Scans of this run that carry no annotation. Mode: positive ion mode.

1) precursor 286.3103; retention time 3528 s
ions = [
    (56.979, 38.3),
    (85.001, 25.8),
    (99.037, 24.0),
    (144.934, 53.3),
    (160.984, 51.1),
    (162.924, 94.7),
    (216.960, 54.3),
    (218.952, 100.0),
    (245.032, 58.7),
    (262.928, 20.8)
]

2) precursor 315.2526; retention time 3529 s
ions = [
    (54.927, 98.1),
    (57.005, 96.8),
    (70.945, 66.2),
    (102.133, 83.5),
    (139.060, 100.0),
    (185.039, 53.1),
    (203.025, 61.8),
    (204.160, 70.0),
    (216.051, 58.7),
    (227.127, 54.1)
]

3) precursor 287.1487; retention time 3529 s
ions = [
    (54.957, 30.9),
    (56.913, 15.5),
    (69.000, 35.0),
    (98.981, 100.0),
    (111.102, 43.1),
    (124.984, 13.2),
    (161.050, 24.6),
    (161.912, 30.2),
    (218.136, 21.7),
    (269.207, 20.7)
]

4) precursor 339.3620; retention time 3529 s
ions = [
    (56.972, 100.0),
    (68.961, 58.2),
    (70.997, 97.5),
    (83.048, 87.1),
    (85.032, 54.2),
    (97.108, 84.7),
    (108.949, 45.8),
    (137.005, 37.8),
    (148.962, 38.2),
    (321.399, 59.2)
]

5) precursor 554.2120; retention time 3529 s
ions = [
    (223.062, 100.0),
    (226.990, 36.3),
    (239.106, 36.6),
    (241.054, 47.5),
    (242.016, 38.8),
    (297.055, 42.2),
    (301.036, 39.9),
    (355.011, 47.6),
    (373.158, 42.2),
    (536.205, 35.1)
]

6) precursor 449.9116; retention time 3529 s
ions = [
    (98.954, 100.0),
    (209.123, 44.6),
    (210.854, 60.4),
    (309.312, 19.3),
    (322.942, 31.6),
    (346.777, 26.8),
    (352.098, 25.1),
    (354.899, 59.7),
    (379.841, 22.4),
    (381.786, 34.1)
]

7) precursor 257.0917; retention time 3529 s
ions = [
    (54.938, 55.8),
    (57.013, 100.0),
    (69.056, 36.2),
    (71.070, 38.5),
    (82.955, 43.2),
    (108.008, 73.5),
    (120.934, 44.2),
    (136.022, 37.8),
    (142.018, 87.8),
    (211.103, 38.9)
]

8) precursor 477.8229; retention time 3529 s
ions = [
    (222.128, 56.4),
    (225.176, 65.9),
    (226.981, 42.2),
    (227.865, 59.2),
    (241.057, 90.4),
    (298.161, 73.7),
    (300.975, 95.2),
    (301.900, 46.2),
    (360.846, 43.0),
    (372.011, 100.0)
]

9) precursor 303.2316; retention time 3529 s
ions = [
    (95.106, 15.9),
    (98.997, 100.0),
    (99.953, 36.8),
    (135.016, 24.0),
    (213.210, 26.5),
    (214.152, 24.3),
    (215.875, 20.9),
    (248.891, 18.3),
    (257.075, 19.6),
    (285.253, 18.0)
]

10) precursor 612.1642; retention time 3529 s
ions = [
    (91.007, 40.2),
    (284.841, 30.2),
    (299.136, 35.4),
    (354.993, 100.0),
    (356.213, 60.0),
    (356.931, 82.9),
    (357.231, 72.6),
    (417.165, 33.5),
    (419.181, 26.6),
    (506.535, 24.7)
]

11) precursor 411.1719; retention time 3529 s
ions = [
    (190.841, 10.3),
    (199.118, 8.4),
    (239.206, 9.9),
    (246.897, 11.2),
    (301.157, 15.7),
    (310.208, 8.5),
    (320.710, 10.1),
    (327.058, 100.0),
    (343.286, 9.1),
    (368.992, 55.0)
]

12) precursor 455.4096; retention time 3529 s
ions = [
    (70.999, 33.1),
    (210.089, 15.5),
    (231.090, 100.0),
    (256.199, 21.8),
    (321.210, 25.5),
    (348.065, 18.2),
    (380.880, 15.6),
    (391.027, 34.1),
    (437.709, 34.4),
    (450.267, 19.2)
]

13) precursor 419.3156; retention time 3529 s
ions = [
    (57.043, 13.2),
    (70.983, 29.2),
    (85.044, 13.0),
    (86.111, 11.8),
    (149.077, 23.4),
    (149.971, 15.5),
    (150.959, 20.5),
    (171.039, 100.0),
    (172.149, 64.2),
    (181.988, 6.5)
]

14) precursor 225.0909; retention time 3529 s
ions = [
    (56.988, 6.3),
    (68.972, 6.3),
    (72.956, 43.5),
    (83.023, 100.0),
    (85.080, 6.8),
    (95.066, 6.0),
    (107.144, 8.1),
    (109.118, 5.0),
    (120.995, 7.0),
    (209.068, 15.2)
]

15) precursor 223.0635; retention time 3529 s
ions = [
    (73.038, 31.7),
    (73.940, 13.0),
    (90.960, 14.7),
    (92.038, 17.1),
    (92.969, 15.3),
    (100.082, 26.8),
    (148.974, 45.1),
    (150.028, 100.0),
    (168.016, 21.9),
    (178.060, 20.1)
]

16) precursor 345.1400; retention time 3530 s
ions = [
    (134.987, 17.9),
    (162.953, 12.9),
    (164.918, 17.9),
    (175.010, 13.7),
    (204.055, 25.8),
    (222.022, 100.0),
    (289.098, 14.3),
    (317.190, 13.4),
    (327.268, 24.0),
    (328.094, 21.6)
]

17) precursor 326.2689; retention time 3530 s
ions = [
    (57.017, 24.8),
    (59.019, 100.0),
    (71.059, 22.4),
    (85.058, 23.0),
    (89.073, 25.3),
    (117.059, 26.4),
    (121.047, 37.4),
    (165.102, 12.7),
    (183.032, 29.8),
    (308.154, 22.6)
]

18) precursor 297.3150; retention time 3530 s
ions = [
    (54.949, 31.1),
    (56.988, 28.0),
    (69.009, 17.7),
    (73.027, 35.6),
    (80.981, 15.2),
    (91.126, 28.0),
    (224.974, 35.8),
    (227.070, 100.0),
    (229.004, 20.6),
    (282.975, 19.2)
]

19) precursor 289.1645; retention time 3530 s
ions = [
    (54.926, 29.1),
    (56.994, 37.7),
    (81.043, 33.8),
    (95.112, 31.1),
    (97.014, 39.3),
    (98.970, 100.0),
    (123.136, 28.2),
    (175.074, 28.7),
    (229.106, 31.8),
    (271.236, 65.5)
]

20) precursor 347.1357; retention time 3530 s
ions = [
    (81.017, 61.3),
    (82.954, 44.3),
    (108.057, 100.0),
    (123.034, 56.0),
    (215.960, 42.5),
    (224.093, 95.7),
    (240.902, 47.5),
    (267.187, 43.8),
    (283.081, 68.0),
    (319.029, 45.4)
]

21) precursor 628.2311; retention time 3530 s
ions = [
    (223.003, 100.0),
    (224.961, 95.6),
    (227.102, 86.2),
    (239.109, 50.1),
    (240.107, 41.1),
    (241.004, 59.1),
    (297.039, 40.5),
    (299.071, 64.5),
    (355.165, 58.3),
    (370.975, 36.9)
]

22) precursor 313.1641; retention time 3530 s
ions = [
    (54.931, 44.0),
    (57.033, 4.5),
    (79.114, 3.3),
    (91.117, 100.0),
    (92.068, 57.8),
    (99.074, 4.2),
    (148.963, 40.4),
    (149.976, 27.5),
    (153.117, 3.2),
    (225.124, 55.2)
]

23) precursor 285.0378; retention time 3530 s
ions = [
    (55.026, 28.5),
    (69.065, 73.0),
    (81.070, 32.9),
    (99.016, 100.0),
    (111.042, 85.0),
    (125.052, 28.5),
    (161.879, 56.9),
    (162.933, 24.0),
    (175.213, 28.9),
    (269.222, 24.5)
]

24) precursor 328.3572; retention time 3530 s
ions = [
    (56.903, 8.9),
    (72.950, 8.7),
    (91.067, 11.6),
    (98.976, 10.5),
    (111.088, 6.7),
    (153.044, 6.7),
    (221.113, 76.5),
    (225.088, 59.4),
    (238.999, 100.0),
    (251.872, 6.9)
]

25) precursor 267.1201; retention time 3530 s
ions = [
    (56.962, 68.1),
    (81.085, 49.6),
    (97.058, 53.7),
    (98.931, 100.0),
    (121.013, 60.3),
    (123.136, 84.8),
    (137.065, 49.4),
    (149.066, 42.8),
    (248.892, 43.5),
    (249.195, 68.7)
]

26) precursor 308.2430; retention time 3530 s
ions = [
    (56.966, 27.7),
    (57.916, 8.2),
    (58.958, 36.3),
    (71.099, 7.8),
    (101.032, 100.0),
    (115.022, 16.7),
    (129.042, 8.7),
    (175.012, 8.0),
    (248.191, 10.0),
    (291.219, 9.6)
]

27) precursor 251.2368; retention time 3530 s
ions = [
    (56.944, 15.2),
    (58.948, 100.0),
    (95.062, 10.9),
    (99.020, 17.1),
    (120.055, 6.7),
    (149.055, 21.4),
    (152.985, 7.6),
    (177.029, 4.0),
    (205.127, 3.8),
    (233.142, 12.8)
]

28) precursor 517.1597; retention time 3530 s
ions = [
    (73.017, 18.8),
    (86.122, 9.1),
    (90.994, 20.7),
    (221.085, 64.1),
    (225.055, 81.2),
    (227.066, 17.9),
    (239.099, 100.0),
    (243.862, 9.4),
    (375.792, 13.2),
    (454.317, 9.0)
]

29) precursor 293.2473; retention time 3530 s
ions = [
    (56.982, 17.1),
    (58.976, 18.6),
    (101.088, 100.0),
    (109.003, 7.6),
    (123.030, 12.5),
    (131.120, 6.6),
    (148.926, 16.6),
    (180.927, 7.5),
    (209.011, 8.9),
    (275.096, 8.5)
]

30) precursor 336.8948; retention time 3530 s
ions = [
    (56.904, 27.3),
    (58.955, 54.3),
    (83.028, 28.7),
    (87.060, 70.7),
    (109.057, 31.8),
    (176.970, 58.6),
    (268.774, 29.0),
    (279.197, 28.2),
    (290.850, 27.0),
    (308.986, 100.0)
]

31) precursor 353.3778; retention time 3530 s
ions = [
    (56.987, 74.6),
    (58.980, 25.0),
    (68.959, 27.2),
    (71.016, 41.5),
    (82.938, 42.8),
    (96.983, 19.5),
    (99.065, 100.0),
    (100.015, 45.4),
    (111.080, 34.3),
    (173.194, 24.1)
]

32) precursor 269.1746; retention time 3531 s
ions = [
    (54.920, 36.6),
    (57.050, 8.4),
    (68.964, 4.2),
    (80.943, 3.7),
    (83.017, 4.2),
    (97.058, 3.1),
    (99.013, 100.0),
    (109.111, 2.1),
    (111.120, 2.8)
]

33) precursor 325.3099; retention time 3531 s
ions = [
    (56.965, 100.0),
    (68.970, 40.4),
    (71.061, 37.9),
    (83.078, 35.6),
    (97.054, 17.1),
    (111.089, 28.5),
    (163.039, 22.7),
    (213.171, 17.1),
    (283.073, 16.3),
    (307.187, 34.9)
]

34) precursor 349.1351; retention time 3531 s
ions = [
    (57.049, 7.9),
    (58.998, 12.8),
    (64.919, 11.5),
    (85.094, 8.0),
    (98.965, 13.7),
    (100.958, 100.0),
    (132.977, 8.4),
    (228.060, 61.7),
    (255.251, 10.4),
    (333.215, 21.2)
]

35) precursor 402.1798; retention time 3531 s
ions = [
    (99.074, 100.0),
    (100.053, 45.1),
    (221.174, 34.3),
    (222.097, 46.7),
    (225.026, 64.9),
    (226.081, 93.1),
    (239.081, 59.0),
    (240.010, 70.1),
    (296.069, 92.3),
    (314.113, 29.0)
]

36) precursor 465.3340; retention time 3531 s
ions = [
    (73.106, 17.6),
    (149.869, 14.8),
    (171.045, 11.7),
    (360.103, 26.8),
    (360.704, 12.3),
    (361.038, 12.6),
    (361.359, 21.4),
    (361.903, 100.0),
    (362.251, 22.9),
    (432.038, 43.8)
]

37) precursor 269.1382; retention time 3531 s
ions = [
    (54.967, 26.0),
    (55.906, 7.1),
    (68.986, 6.7),
    (71.046, 16.3),
    (81.063, 8.6),
    (99.042, 100.0),
    (99.977, 56.0),
    (115.964, 6.8),
    (158.101, 16.3),
    (197.796, 9.6)
]

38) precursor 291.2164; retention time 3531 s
ions = [
    (56.905, 100.0),
    (58.974, 45.2),
    (99.130, 32.9),
    (105.122, 24.3),
    (109.050, 22.2),
    (120.983, 32.5),
    (123.088, 40.0),
    (149.025, 22.1),
    (179.060, 27.1),
    (273.290, 60.8)
]

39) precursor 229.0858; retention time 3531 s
ions = [
    (54.945, 17.6),
    (69.025, 28.1),
    (83.066, 7.0),
    (87.991, 11.1),
    (100.105, 100.0),
    (108.023, 36.0),
    (109.112, 6.7),
    (114.072, 18.1),
    (115.086, 13.9),
    (150.934, 7.2)
]

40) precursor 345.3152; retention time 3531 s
ions = [
    (56.967, 9.3),
    (66.917, 8.2),
    (90.860, 9.6),
    (97.108, 8.9),
    (110.970, 11.2),
    (163.147, 12.1),
    (203.850, 9.5),
    (204.214, 11.9),
    (222.063, 100.0),
    (327.274, 15.8)
]

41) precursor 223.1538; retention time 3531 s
ions = [
    (44.906, 4.1),
    (72.945, 16.5),
    (74.979, 6.2),
    (91.114, 15.3),
    (93.002, 8.6),
    (121.045, 3.9),
    (135.124, 3.4),
    (148.934, 100.0),
    (177.019, 5.6),
    (208.915, 3.3)
]

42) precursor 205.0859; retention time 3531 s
ions = [
    (73.036, 98.7),
    (94.999, 100.0),
    (109.104, 76.7),
    (119.026, 58.9),
    (123.079, 63.8),
    (133.096, 83.3),
    (147.098, 60.4),
    (149.087, 48.8),
    (161.011, 70.0),
    (189.164, 86.0)
]

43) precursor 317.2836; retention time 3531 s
ions = [
    (57.038, 100.0),
    (85.075, 43.6),
    (95.071, 56.9),
    (109.099, 41.7),
    (121.132, 56.1),
    (205.242, 48.3),
    (215.221, 47.2),
    (219.108, 45.6),
    (257.141, 83.9),
    (261.098, 51.6)
]

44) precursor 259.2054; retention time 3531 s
ions = [
    (55.015, 53.5),
    (57.017, 47.7),
    (99.036, 64.5),
    (100.956, 51.9),
    (111.014, 72.6),
    (129.084, 79.5),
    (135.044, 44.4),
    (158.851, 59.5),
    (213.027, 100.0),
    (215.011, 67.1)
]

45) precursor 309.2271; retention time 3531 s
ions = [
    (59.935, 11.0),
    (87.030, 7.7),
    (97.040, 10.9),
    (100.990, 100.0),
    (109.010, 5.8),
    (131.053, 9.0),
    (153.802, 8.0),
    (203.065, 5.8),
    (249.772, 6.4),
    (265.069, 16.2)
]

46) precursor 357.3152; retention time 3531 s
ions = [
    (72.960, 100.0),
    (81.116, 37.0),
    (92.096, 29.5),
    (99.034, 59.5),
    (285.206, 29.9),
    (286.058, 31.2),
    (286.823, 84.2),
    (287.174, 72.8),
    (304.841, 45.4),
    (339.109, 32.7)
]

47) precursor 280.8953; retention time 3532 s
ions = [
    (56.993, 22.0),
    (73.030, 53.8),
    (91.009, 63.5),
    (94.969, 15.2),
    (148.911, 16.2),
    (150.025, 30.4),
    (151.101, 28.1),
    (224.868, 17.2),
    (265.048, 59.1),
    (266.969, 100.0)
]

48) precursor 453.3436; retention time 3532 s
ions = [
    (89.093, 38.7),
    (210.133, 100.0),
    (230.127, 28.0),
    (316.849, 28.6),
    (357.087, 32.9),
    (369.061, 50.5),
    (374.121, 28.9),
    (411.396, 30.3),
    (431.236, 29.5),
    (434.965, 48.2)
]

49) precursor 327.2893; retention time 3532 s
ions = [
    (56.956, 9.9),
    (94.956, 10.0),
    (98.943, 100.0),
    (137.124, 7.1),
    (152.974, 23.0),
    (170.953, 7.6),
    (175.036, 14.2),
    (233.026, 34.9),
    (250.906, 16.3),
    (251.237, 10.9)
]

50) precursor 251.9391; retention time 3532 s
ions = [
    (56.991, 43.3),
    (58.999, 100.0),
    (59.962, 32.5),
    (98.874, 16.6),
    (101.100, 32.3),
    (148.984, 17.0),
    (150.051, 32.9),
    (195.973, 60.8),
    (234.165, 20.4),
    (234.975, 66.1)
]

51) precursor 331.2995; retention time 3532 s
ions = [
    (80.964, 6.4),
    (91.006, 19.3),
    (92.095, 12.9),
    (98.914, 100.0),
    (108.142, 8.2),
    (148.991, 15.1),
    (229.001, 22.3),
    (270.739, 17.9),
    (271.192, 14.1),
    (313.187, 13.5)
]

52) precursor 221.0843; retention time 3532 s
ions = [
    (73.049, 16.4),
    (74.977, 5.2),
    (91.012, 15.6),
    (93.057, 8.2),
    (107.010, 3.2),
    (121.026, 4.0),
    (148.944, 100.0),
    (177.123, 4.9),
    (205.169, 3.5),
    (209.082, 5.1)
]

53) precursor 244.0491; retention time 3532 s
ions = [
    (54.988, 86.5),
    (72.968, 21.7),
    (83.093, 100.0),
    (84.980, 8.1),
    (111.877, 5.9),
    (131.944, 9.5),
    (159.813, 20.9),
    (160.118, 20.5),
    (215.988, 16.8),
    (225.969, 7.8)
]

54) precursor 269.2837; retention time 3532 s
ions = [
    (55.002, 25.1),
    (56.984, 9.6),
    (69.035, 6.0),
    (70.995, 2.3),
    (81.045, 5.0),
    (83.074, 6.9),
    (97.089, 4.4),
    (99.073, 100.0),
    (109.075, 2.4),
    (195.208, 2.1)
]

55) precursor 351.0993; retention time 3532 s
ions = [
    (58.965, 12.6),
    (64.939, 13.9),
    (101.012, 100.0),
    (108.072, 11.2),
    (171.169, 11.3),
    (227.953, 26.9),
    (230.961, 13.7),
    (278.825, 11.4),
    (322.669, 9.7),
    (333.280, 14.9)
]

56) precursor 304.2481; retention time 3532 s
ions = [
    (68.981, 100.0),
    (81.000, 7.9),
    (83.032, 7.7),
    (99.034, 21.4),
    (100.979, 8.9),
    (112.919, 35.0),
    (141.154, 7.0),
    (159.926, 9.6),
    (199.150, 9.1),
    (258.080, 7.4)
]

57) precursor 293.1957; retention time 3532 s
ions = [
    (56.936, 2.2),
    (72.919, 23.1),
    (91.070, 25.5),
    (225.043, 100.0),
    (227.022, 18.2)
]

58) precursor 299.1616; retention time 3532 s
ions = [
    (55.017, 29.4),
    (56.953, 59.1),
    (95.051, 17.1),
    (97.113, 14.5),
    (111.127, 15.8),
    (226.988, 20.6),
    (229.052, 19.1),
    (280.958, 100.0),
    (283.027, 56.1),
    (285.067, 19.9)
]

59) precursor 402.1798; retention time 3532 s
ions = [
    (71.092, 56.4),
    (149.054, 100.0),
    (221.939, 42.5),
    (223.114, 52.1),
    (223.950, 40.0),
    (225.031, 38.5),
    (226.082, 49.6),
    (227.110, 97.8),
    (241.114, 40.9),
    (298.025, 84.7)
]

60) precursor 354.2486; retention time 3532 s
ions = [
    (56.943, 77.0),
    (58.957, 90.7),
    (86.981, 100.0),
    (88.001, 57.3),
    (95.004, 25.2),
    (101.096, 49.4),
    (103.023, 82.8),
    (172.869, 23.0),
    (308.169, 24.6),
    (336.978, 26.7)
]

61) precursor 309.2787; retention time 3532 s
ions = [
    (56.915, 14.5),
    (58.934, 100.0),
    (85.013, 3.6),
    (95.022, 3.1),
    (109.117, 2.8),
    (117.052, 11.4),
    (121.061, 2.6),
    (123.129, 4.4),
    (225.227, 2.7),
    (290.989, 5.3)
]

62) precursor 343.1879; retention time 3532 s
ions = [
    (73.050, 35.5),
    (91.019, 37.4),
    (91.995, 7.6),
    (93.023, 14.1),
    (101.083, 13.5),
    (104.968, 48.2),
    (163.052, 100.0),
    (202.036, 11.5),
    (325.040, 18.2),
    (326.812, 23.3)
]

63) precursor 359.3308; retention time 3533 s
ions = [
    (54.919, 9.0),
    (72.923, 4.5),
    (81.006, 4.2),
    (91.126, 4.7),
    (99.028, 100.0),
    (100.094, 40.6),
    (177.134, 7.1),
    (226.068, 8.5),
    (269.314, 4.4),
    (270.057, 18.7)
]

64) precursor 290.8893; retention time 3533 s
ions = [
    (56.905, 90.3),
    (107.037, 27.5),
    (121.133, 100.0),
    (125.159, 42.1),
    (175.224, 34.9),
    (179.059, 25.5),
    (214.748, 40.0),
    (227.084, 28.7),
    (249.012, 37.3),
    (273.149, 41.4)
]

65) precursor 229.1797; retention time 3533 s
ions = [
    (54.952, 19.8),
    (69.012, 44.6),
    (83.048, 11.6),
    (94.986, 14.8),
    (100.038, 100.0),
    (104.970, 9.2),
    (108.042, 44.8),
    (114.019, 18.1),
    (115.131, 12.5),
    (151.042, 16.6)
]

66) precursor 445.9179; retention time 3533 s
ions = [
    (72.960, 24.9),
    (91.026, 29.4),
    (99.050, 62.3),
    (148.971, 15.1),
    (166.991, 16.6),
    (208.939, 13.1),
    (341.946, 8.6),
    (342.361, 7.6),
    (358.985, 34.2),
    (359.959, 100.0)
]

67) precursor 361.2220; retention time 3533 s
ions = [
    (81.059, 23.7),
    (99.084, 20.9),
    (110.941, 21.6),
    (129.005, 100.0),
    (162.902, 21.7),
    (173.172, 23.8),
    (185.015, 64.2),
    (246.821, 26.4),
    (287.008, 23.4),
    (343.132, 32.7)
]

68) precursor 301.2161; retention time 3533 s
ions = [
    (113.073, 21.0),
    (119.004, 21.1),
    (121.140, 23.7),
    (213.003, 23.7),
    (214.962, 25.7),
    (215.882, 27.2),
    (241.938, 100.0),
    (255.119, 44.2),
    (259.001, 20.7),
    (282.907, 32.7)
]

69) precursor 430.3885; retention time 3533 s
ions = [
    (56.972, 21.4),
    (91.038, 46.6),
    (98.954, 32.0),
    (140.136, 19.9),
    (205.147, 36.2),
    (216.190, 18.9),
    (348.984, 17.7),
    (359.022, 26.9),
    (359.441, 22.3),
    (360.030, 100.0)
]

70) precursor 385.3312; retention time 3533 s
ions = [
    (91.035, 13.3),
    (98.981, 12.4),
    (149.039, 19.3),
    (166.990, 19.9),
    (221.063, 38.3),
    (225.052, 100.0),
    (227.013, 18.2),
    (239.090, 41.3),
    (295.070, 14.1),
    (299.007, 22.9)
]

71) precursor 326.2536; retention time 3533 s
ions = [
    (57.017, 27.8),
    (58.938, 100.0),
    (71.020, 26.7),
    (85.097, 12.1),
    (88.070, 14.1),
    (94.971, 13.7),
    (116.979, 9.6),
    (121.156, 30.1),
    (175.079, 8.6),
    (183.069, 28.5)
]

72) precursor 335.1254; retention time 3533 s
ions = [
    (71.048, 16.0),
    (85.022, 19.3),
    (121.032, 52.9),
    (149.036, 100.0),
    (152.906, 12.8),
    (240.999, 33.0),
    (243.133, 13.4),
    (259.116, 17.3),
    (275.255, 16.3),
    (317.162, 12.6)
]

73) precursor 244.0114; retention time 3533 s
ions = [
    (54.964, 98.9),
    (72.967, 28.9),
    (83.008, 100.0),
    (84.945, 10.2),
    (111.893, 15.3),
    (129.973, 11.1),
    (157.883, 11.5),
    (159.911, 47.5),
    (215.974, 21.0),
    (226.010, 8.0)
]

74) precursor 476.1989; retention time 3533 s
ions = [
    (149.017, 69.5),
    (221.999, 69.4),
    (225.006, 63.7),
    (227.063, 78.4),
    (227.975, 57.9),
    (239.195, 73.1),
    (298.140, 86.4),
    (300.997, 58.3),
    (301.915, 57.4),
    (372.113, 100.0)
]

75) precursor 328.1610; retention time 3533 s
ions = [
    (57.015, 8.0),
    (72.917, 8.6),
    (85.006, 5.4),
    (91.077, 8.7),
    (99.004, 33.9),
    (154.000, 6.5),
    (221.103, 71.7),
    (225.075, 38.3),
    (234.139, 9.8),
    (239.018, 100.0)
]

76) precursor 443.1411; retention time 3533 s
ions = [
    (57.042, 7.0),
    (71.074, 11.7),
    (120.992, 4.3),
    (139.126, 13.2),
    (185.096, 25.6),
    (203.079, 100.0),
    (221.057, 2.5),
    (221.958, 3.0),
    (240.175, 3.2),
    (315.218, 2.7)
]

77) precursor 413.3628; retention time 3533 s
ions = [
    (56.982, 36.8),
    (71.033, 81.9),
    (85.098, 76.5),
    (101.069, 75.7),
    (111.109, 55.1),
    (128.894, 92.2),
    (170.955, 36.6),
    (189.033, 86.1),
    (301.203, 100.0),
    (313.123, 56.8)
]

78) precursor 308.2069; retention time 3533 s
ions = [
    (56.922, 18.6),
    (58.937, 32.6),
    (73.064, 21.1),
    (90.981, 21.9),
    (101.027, 100.0),
    (117.138, 27.5),
    (121.055, 17.0),
    (121.913, 19.1),
    (249.123, 16.9),
    (273.242, 17.5)
]

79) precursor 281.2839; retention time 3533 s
ions = [
    (56.890, 50.2),
    (69.090, 18.8),
    (72.997, 73.9),
    (91.044, 56.1),
    (148.824, 22.4),
    (149.950, 22.4),
    (150.962, 37.5),
    (263.119, 20.2),
    (265.033, 73.8),
    (266.966, 100.0)
]

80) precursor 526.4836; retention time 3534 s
ions = [
    (100.122, 100.0),
    (142.152, 6.4),
    (385.002, 12.0),
    (385.667, 7.6),
    (399.270, 7.2),
    (437.193, 13.5),
    (448.659, 6.7),
    (458.780, 12.0),
    (491.185, 7.5),
    (508.239, 8.2)
]

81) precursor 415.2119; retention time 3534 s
ions = [
    (56.897, 8.4),
    (73.027, 27.6),
    (91.090, 41.9),
    (92.883, 5.6),
    (119.092, 50.7),
    (295.683, 5.3),
    (327.155, 5.8),
    (344.923, 100.0),
    (397.050, 6.0),
    (398.056, 5.3)
]

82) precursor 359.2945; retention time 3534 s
ions = [
    (54.936, 7.6),
    (57.018, 2.4),
    (98.945, 100.0),
    (100.120, 37.9),
    (177.081, 4.1),
    (226.065, 3.8),
    (269.146, 2.3),
    (270.075, 21.2),
    (341.137, 3.3)
]

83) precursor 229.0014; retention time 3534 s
ions = [
    (69.011, 17.6),
    (89.002, 15.4),
    (100.120, 100.0),
    (101.062, 86.3),
    (108.047, 27.1),
    (109.095, 34.3),
    (114.029, 18.1),
    (143.157, 18.4),
    (148.040, 16.6),
    (201.964, 22.4)
]

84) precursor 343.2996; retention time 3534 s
ions = [
    (72.934, 28.9),
    (91.073, 20.5),
    (93.081, 10.8),
    (101.009, 18.7),
    (105.030, 30.5),
    (111.025, 14.7),
    (163.098, 100.0),
    (202.013, 32.6),
    (220.166, 57.6),
    (243.136, 17.7)
]

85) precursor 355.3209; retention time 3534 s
ions = [
    (66.922, 3.0),
    (71.064, 3.1),
    (73.049, 35.4),
    (90.994, 100.0),
    (92.961, 4.3),
    (109.048, 3.6),
    (269.033, 8.4),
    (284.987, 77.3),
    (303.049, 36.9),
    (338.907, 2.7)
]

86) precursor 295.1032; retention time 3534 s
ions = [
    (57.001, 18.4),
    (68.975, 18.4),
    (74.091, 19.0),
    (91.084, 21.5),
    (111.014, 28.6),
    (225.092, 18.8),
    (226.088, 61.3),
    (226.964, 72.4),
    (228.026, 100.0),
    (282.152, 30.3)
]

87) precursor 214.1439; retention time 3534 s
ions = [
    (54.941, 13.2),
    (56.915, 23.2),
    (70.027, 11.3),
    (88.119, 24.4),
    (95.019, 100.0),
    (105.144, 16.5),
    (114.126, 10.6),
    (140.858, 58.5),
    (157.938, 20.1),
    (186.063, 13.0)
]

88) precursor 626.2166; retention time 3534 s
ions = [
    (221.068, 69.2),
    (223.134, 49.8),
    (225.142, 81.9),
    (227.109, 56.7),
    (239.081, 100.0),
    (239.981, 42.9),
    (241.042, 47.1),
    (295.131, 44.9),
    (297.106, 45.6),
    (298.923, 34.5)
]

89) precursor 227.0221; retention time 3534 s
ions = [
    (54.917, 7.2),
    (69.009, 17.8),
    (82.989, 4.1),
    (88.098, 5.0),
    (95.004, 6.1),
    (100.023, 100.0),
    (108.036, 24.7),
    (114.033, 10.1),
    (115.049, 9.7),
    (150.906, 7.1)
]

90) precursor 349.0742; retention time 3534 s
ions = [
    (56.942, 10.9),
    (99.014, 10.0),
    (109.028, 5.1),
    (129.993, 4.9),
    (147.028, 100.0),
    (148.855, 6.7),
    (228.936, 24.1),
    (277.026, 5.8),
    (314.286, 6.0),
    (321.382, 6.4)
]

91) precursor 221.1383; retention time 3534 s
ions = [
    (57.036, 4.2),
    (72.981, 100.0),
    (74.929, 3.3),
    (91.081, 93.6),
    (95.061, 5.5),
    (133.139, 3.1),
    (136.984, 3.2),
    (161.022, 4.6),
    (179.133, 3.2),
    (206.936, 3.1)
]

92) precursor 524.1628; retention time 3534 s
ions = [
    (141.954, 29.5),
    (183.919, 41.0),
    (262.999, 28.7),
    (316.860, 50.0),
    (358.736, 53.4),
    (359.138, 100.0),
    (391.668, 40.4),
    (429.250, 51.9),
    (477.778, 31.0),
    (506.058, 60.7)
]

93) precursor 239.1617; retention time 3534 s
ions = [
    (44.918, 23.4),
    (56.969, 27.5),
    (59.029, 19.1),
    (72.895, 24.8),
    (83.039, 19.8),
    (91.010, 41.7),
    (105.035, 19.3),
    (113.072, 18.2),
    (212.199, 30.1),
    (222.096, 100.0)
]

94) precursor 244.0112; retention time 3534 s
ions = [
    (54.970, 18.5),
    (69.069, 55.4),
    (72.974, 14.9),
    (83.023, 13.9),
    (111.017, 17.2),
    (115.126, 100.0),
    (160.042, 18.2),
    (161.947, 48.9),
    (164.011, 12.8),
    (217.965, 15.4)
]

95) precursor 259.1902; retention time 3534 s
ions = [
    (55.035, 53.7),
    (98.952, 78.5),
    (100.970, 87.2),
    (111.038, 90.8),
    (129.027, 100.0),
    (135.097, 68.0),
    (158.842, 62.5),
    (175.041, 57.6),
    (213.125, 99.2),
    (215.071, 77.1)
]

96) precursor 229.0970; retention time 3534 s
ions = [
    (54.954, 9.0),
    (69.029, 16.0),
    (88.120, 6.2),
    (95.020, 5.1),
    (100.072, 100.0),
    (108.037, 24.6),
    (114.090, 8.0),
    (115.064, 10.9),
    (150.903, 4.4),
    (229.099, 66.0)
]

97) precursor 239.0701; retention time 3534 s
ions = [
    (56.957, 16.5),
    (73.034, 21.4),
    (89.022, 30.3),
    (90.968, 33.0),
    (95.118, 12.3),
    (105.125, 17.1),
    (123.038, 14.2),
    (133.088, 8.3),
    (221.089, 63.8),
    (239.071, 100.0)
]

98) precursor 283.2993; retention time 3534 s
ions = [
    (54.908, 10.4),
    (88.031, 34.2),
    (142.049, 100.0)
]

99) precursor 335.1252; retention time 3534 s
ions = [
    (56.927, 100.0),
    (85.040, 31.9),
    (99.097, 31.7),
    (149.978, 36.5),
    (158.831, 35.4),
    (200.007, 42.4),
    (229.217, 27.5),
    (272.794, 56.0),
    (285.716, 30.1),
    (319.112, 55.1)
]

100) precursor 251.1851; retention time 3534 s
ions = [
    (56.951, 66.9),
    (58.963, 100.0),
    (60.023, 40.8),
    (98.995, 31.7),
    (101.038, 41.8),
    (196.020, 41.7),
    (210.005, 22.1),
    (224.122, 41.0),
    (234.029, 29.8),
    (235.171, 99.7)
]

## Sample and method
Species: Homo sapiens
Instrument: Orbitrap Eclipse
This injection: method: MS/MS in quadrupole linear ion trap; material: plasma (NIST SRM 1950 reference material)
Title: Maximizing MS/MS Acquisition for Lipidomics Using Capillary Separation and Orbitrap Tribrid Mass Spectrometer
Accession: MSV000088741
